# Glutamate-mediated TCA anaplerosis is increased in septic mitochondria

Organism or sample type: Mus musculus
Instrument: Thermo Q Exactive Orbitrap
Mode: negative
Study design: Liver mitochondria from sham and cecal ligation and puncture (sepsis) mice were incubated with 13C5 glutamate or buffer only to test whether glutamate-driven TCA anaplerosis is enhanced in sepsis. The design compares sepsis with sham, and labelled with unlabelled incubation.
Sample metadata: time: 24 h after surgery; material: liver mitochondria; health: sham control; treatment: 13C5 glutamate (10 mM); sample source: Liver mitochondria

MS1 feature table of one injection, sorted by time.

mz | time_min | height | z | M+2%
344.245 | 30.66 | 1.6e6 | 1 | -
272.224 | 30.66 | 1.3e6 | 1 | -
566.481 | 30.66 | 8.6e5 | 1 | 9
281.260 | 30.66 | 7.6e5 | - | -
317.226 | 30.66 | 3.1e5 | - | -
1038.801 | 30.66 | 2.8e5 | 1 | -
279.881 | 30.66 | 2.7e5 | - | -
282.628 | 30.66 | 2.5e5 | - | -
349.237 | 30.67 | 3.3e5 | - | -
429.335 | 30.67 | 2.9e5 | - | -
570.286 | 30.67 | 2.3e5 | 1 | -
354.227 | 30.67 | 2.3e5 | - | -
440.376 | 30.67 | 2.0e5 | - | -
445.256 | 30.68 | 5.7e5 | - | -
802.595 | 30.68 | 3.9e5 | 1 | 23
168.176 | 30.68 | 2.7e5 | - | -
983.809 | 30.68 | 2.2e5 | - | -
554.481 | 30.68 | 2.0e5 | - | -
621.306 | 30.69 | 3.9e6 | 1 | 6
586.491 | 30.69 | 8.1e5 | - | -
613.525 | 30.70 | 2.6e6 | 1 | 8
727.609 | 30.70 | 1.2e6 | 1 | 13
627.540 | 30.70 | 9.1e5 | 1 | -
319.229 | 30.70 | 7.0e5 | 1 | -
70.314 | 30.70 | 6.1e5 | - | -
800.579 | 30.70 | 3.6e5 | - | -
776.580 | 30.70 | 2.9e5 | 1 | -
344.281 | 30.70 | 2.8e5 | - | -
341.271 | 30.70 | 2.4e5 | - | -
683.387 | 30.70 | 2.2e5 | 1 | -
295.229 | 30.72 | 3.5e6 | 1 | -
585.488 | 30.72 | 1.9e6 | - | -
281.242 | 30.73 | 2.4e6 | 1 | -
557.290 | 30.74 | 7.0e5 | 1 | -
366.227 | 30.74 | 3.9e5 | - | -
203.129 | 30.75 | 1.0e6 | 1 | -
347.245 | 30.75 | 7.0e5 | 1 | -
323.200 | 30.75 | 6.3e5 | - | -
125.097 | 30.76 | 2.7e6 | 1 | -
644.563 | 30.76 | 7.9e5 | - | -
343.229 | 30.76 | 4.1e5 | 1 | -
335.258 | 30.76 | 3.0e5 | 1 | -
546.285 | 30.76 | 2.3e5 | - | -
866.793 | 30.76 | 1.9e5 | 1 | -
143.108 | 30.77 | 4.4e5 | - | -
397.308 | 30.77 | 2.4e5 | - | -
483.275 | 30.78 | 4.0e5 | 1 | -
494.434 | 30.78 | 2.2e5 | - | -
269.213 | 30.81 | 4.0e6 | 1 | -
645.567 | 30.81 | 3.6e5 | - | -
327.255 | 30.81 | 3.5e5 | 1 | -
550.461 | 30.81 | 3.4e5 | 1 | -
512.445 | 30.81 | 2.5e5 | 1 | -
281.243 | 30.82 | 1.2e6 | - | -
408.313 | 30.82 | 3.3e5 | 1 | -
337.287 | 30.82 | 2.4e5 | - | -
433.238 | 30.82 | 2.2e5 | - | -
526.461 | 30.83 | 3.9e5 | 1 | -
413.376 | 30.84 | 3.4e6 | 1 | 3
297.244 | 30.84 | 3.0e6 | 1 | -
533.290 | 30.84 | 1.7e6 | 1 | -
458.406 | 30.86 | 3.5e5 | 1 | -
679.636 | 30.86 | 2.5e5 | 1 | -
337.206 | 30.87 | 1.4e6 | 1 | -
571.291 | 30.88 | 2.5e6 | 1 | 6
457.403 | 30.88 | 1.2e6 | - | -
338.316 | 30.88 | 3.9e5 | - | -
371.293 | 30.88 | 2.3e5 | - | -
301.161 | 30.89 | 6.3e5 | 1 | -
621.306 | 30.89 | 2.5e5 | 1 | -
597.306 | 30.90 | 1.9e5 | 1 | -
487.413 | 30.93 | 1.9e5 | - | -
249.187 | 30.94 | 1.1e6 | 1 | -
496.270 | 30.95 | 9.9e5 | 1 | -
557.290 | 30.96 | 2.0e6 | 1 | 5
337.312 | 30.97 | 1.5e6 | - | -
299.260 | 30.99 | 1.9e6 | 1 | -
563.354 | 30.99 | 3.5e5 | 1 | -
646.189 | 31.00 | 2.4e5 | 1 | -
299.235 | 31.01 | 1.5e6 | 1 | -
355.265 | 31.01 | 1.1e6 | - | -
421.204 | 31.01 | 5.8e5 | 1 | -
150.002 | 31.01 | 5.6e5 | - | -
674.184 | 31.01 | 5.5e5 | - | -
500.409 | 31.01 | 2.4e5 | - | -
483.275 | 31.02 | 2.1e6 | 1 | 5
415.356 | 31.02 | 1.9e6 | 1 | -
213.187 | 31.02 | 1.2e6 | - | -
428.282 | 31.02 | 4.6e5 | - | -
440.387 | 31.02 | 2.7e5 | 1 | -
434.239 | 31.02 | 2.6e5 | 1 | -
413.376 | 31.03 | 2.4e6 | 1 | 4
240.234 | 31.03 | 6.2e5 | 1 | -
212.166 | 31.03 | 5.4e5 | 1 | -
272.224 | 31.03 | 3.2e5 | - | -
591.293 | 31.05 | 2.2e5 | - | -
675.187 | 31.05 | 2.2e5 | - | -
142.124 | 31.06 | 3.3e5 | - | -
356.268 | 31.06 | 2.7e5 | - | -
441.265 | 31.07 | 4.2e5 | 1 | 28
